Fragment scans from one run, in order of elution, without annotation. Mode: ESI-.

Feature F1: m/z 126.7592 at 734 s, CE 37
<mass_to_charge>126.9054</mass_to_charge>
<abundance>999</abundance>

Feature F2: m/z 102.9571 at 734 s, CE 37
<mass_to_charge>59.0139 57.0345</mass_to_charge>
<abundance>999 41</abundance>

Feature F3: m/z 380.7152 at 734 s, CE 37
<mass_to_charge>126.9053 380.7153</mass_to_charge>
<abundance>999 98</abundance>

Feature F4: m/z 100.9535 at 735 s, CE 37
<mass_to_charge>84.9513</mass_to_charge>
<abundance>999</abundance>

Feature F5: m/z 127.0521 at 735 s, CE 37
<mass_to_charge>126.9052 127.0486</mass_to_charge>
<abundance>999 5</abundance>

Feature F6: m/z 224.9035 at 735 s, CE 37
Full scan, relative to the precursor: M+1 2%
<mass_to_charge>126.9053</mass_to_charge>
<abundance>999</abundance>

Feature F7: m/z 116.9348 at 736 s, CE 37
<mass_to_charge>116.9349 73.0297 72.3860 79.6422 76.3100 54.6536</mass_to_charge>
<abundance>999 388 77 34 34 33</abundance>

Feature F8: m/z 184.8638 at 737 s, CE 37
<mass_to_charge>126.9053 184.8642</mass_to_charge>
<abundance>999 428</abundance>

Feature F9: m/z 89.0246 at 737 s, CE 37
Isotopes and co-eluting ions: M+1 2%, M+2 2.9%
<mass_to_charge>71.1300 89.0247 71.1337 52.1673 71.7135 51.8995 51.1336 54.5766</mass_to_charge>
<abundance>999 959 365 200 198 198 194 186</abundance>

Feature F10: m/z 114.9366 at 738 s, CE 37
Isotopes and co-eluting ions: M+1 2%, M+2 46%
<mass_to_charge>114.9366 72.3518 84.9614 62.6340</mass_to_charge>
<abundance>999 29 18 17</abundance>

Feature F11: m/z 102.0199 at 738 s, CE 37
<mass_to_charge>85.6030 100.0441</mass_to_charge>
<abundance>999 913</abundance>

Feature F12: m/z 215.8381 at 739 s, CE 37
<mass_to_charge>215.8382 126.9054 73.0350</mass_to_charge>
<abundance>999 501 22</abundance>

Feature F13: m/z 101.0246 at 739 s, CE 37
<mass_to_charge>84.9514</mass_to_charge>
<abundance>999</abundance>

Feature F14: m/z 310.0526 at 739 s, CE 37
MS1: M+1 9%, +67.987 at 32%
<mass_to_charge>102.0564 174.0773 170.0439 126.9053 131.0836 112.9860 120.9091 62.9929 60.8972</mass_to_charge>
<abundance>999 845 742 274 247 221 168 158 147</abundance>

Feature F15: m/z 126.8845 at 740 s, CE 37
<mass_to_charge>126.9051 127.0515</mass_to_charge>
<abundance>999 6</abundance>

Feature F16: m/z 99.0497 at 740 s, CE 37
<mass_to_charge>82.9544 99.0498</mass_to_charge>
<abundance>999 143</abundance>

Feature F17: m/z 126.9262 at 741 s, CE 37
<mass_to_charge>126.9052 127.0484</mass_to_charge>
<abundance>999 8</abundance>

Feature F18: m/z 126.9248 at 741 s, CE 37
<mass_to_charge>126.9052 127.0491</mass_to_charge>
<abundance>999 11</abundance>

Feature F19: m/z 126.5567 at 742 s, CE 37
<mass_to_charge>126.9054</mass_to_charge>
<abundance>999</abundance>

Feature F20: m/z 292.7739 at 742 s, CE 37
<mass_to_charge>126.9053 292.7739</mass_to_charge>
<abundance>999 407</abundance>

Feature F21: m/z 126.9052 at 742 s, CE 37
<mass_to_charge>126.9052</mass_to_charge>
<abundance>999</abundance>

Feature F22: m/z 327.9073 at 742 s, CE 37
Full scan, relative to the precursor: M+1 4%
<mass_to_charge>126.9053</mass_to_charge>
<abundance>999</abundance>

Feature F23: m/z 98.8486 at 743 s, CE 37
<mass_to_charge>82.9543</mass_to_charge>
<abundance>999</abundance>

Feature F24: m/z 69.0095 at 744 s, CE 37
<mass_to_charge>69.0097</mass_to_charge>
<abundance>999</abundance>

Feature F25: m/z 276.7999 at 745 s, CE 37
<mass_to_charge>126.9052 276.7998</mass_to_charge>
<abundance>999 937</abundance>

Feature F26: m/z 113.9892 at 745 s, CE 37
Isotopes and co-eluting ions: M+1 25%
<mass_to_charge>80.1107 73.6036 66.8788</mass_to_charge>
<abundance>999 972 948</abundance>

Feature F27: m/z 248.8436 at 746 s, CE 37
<mass_to_charge>98.9492 248.8438 126.9052</mass_to_charge>
<abundance>999 162 110</abundance>

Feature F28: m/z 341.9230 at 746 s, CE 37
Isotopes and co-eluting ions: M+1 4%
<mass_to_charge>126.9053 72.4411</mass_to_charge>
<abundance>999 60</abundance>

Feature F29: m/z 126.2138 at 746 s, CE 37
<mass_to_charge>126.2155 102.7137 77.8963 88.2710</mass_to_charge>
<abundance>999 274 248 209</abundance>

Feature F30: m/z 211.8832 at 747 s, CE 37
<mass_to_charge>126.9052 211.8846</mass_to_charge>
<abundance>999 112</abundance>

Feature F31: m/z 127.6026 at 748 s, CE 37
<mass_to_charge>53.9109 94.0389</mass_to_charge>
<abundance>999 946</abundance>

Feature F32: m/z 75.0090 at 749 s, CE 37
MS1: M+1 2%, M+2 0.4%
<mass_to_charge>75.0089 72.9933</mass_to_charge>
<abundance>999 71</abundance>

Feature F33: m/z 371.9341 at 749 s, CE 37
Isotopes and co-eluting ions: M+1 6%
<mass_to_charge>126.9054</mass_to_charge>
<abundance>999</abundance>

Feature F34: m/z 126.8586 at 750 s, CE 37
<mass_to_charge>126.9053</mass_to_charge>
<abundance>999</abundance>

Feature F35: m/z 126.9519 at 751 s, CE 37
<mass_to_charge>126.9053 127.0496</mass_to_charge>
<abundance>999 10</abundance>

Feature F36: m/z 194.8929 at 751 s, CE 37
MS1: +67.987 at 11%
<mass_to_charge>126.9054</mass_to_charge>
<abundance>999</abundance>

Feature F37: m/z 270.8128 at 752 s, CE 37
<mass_to_charge>126.9053</mass_to_charge>
<abundance>999</abundance>

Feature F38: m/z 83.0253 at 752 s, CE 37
<mass_to_charge>83.0253 71.3632 51.1157</mass_to_charge>
<abundance>999 275 55</abundance>

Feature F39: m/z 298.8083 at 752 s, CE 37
<mass_to_charge>126.9057 91.1937 163.3779 114.1176 174.7961</mass_to_charge>
<abundance>999 223 205 195 189</abundance>

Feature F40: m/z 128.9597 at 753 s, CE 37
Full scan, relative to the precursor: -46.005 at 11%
<mass_to_charge>52.5992 57.2656 71.0754</mass_to_charge>
<abundance>999 971 960</abundance>

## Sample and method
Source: Mus musculus
Instrument: Thermo Q Exactive Plus Orbitrap
Sample: treatment: 5 mM glutamine resupply after glutamine-free medium; material: primary hepatocytes; time: 60 min after glutamine; genotype: wild type; chromatography: Other; HILICpak VT50 2D column (150 mm x 2.0 mm, 5 µm particle size, Shodex, Japan)
Project: GLS2KO vs WT mouse hepatocytes
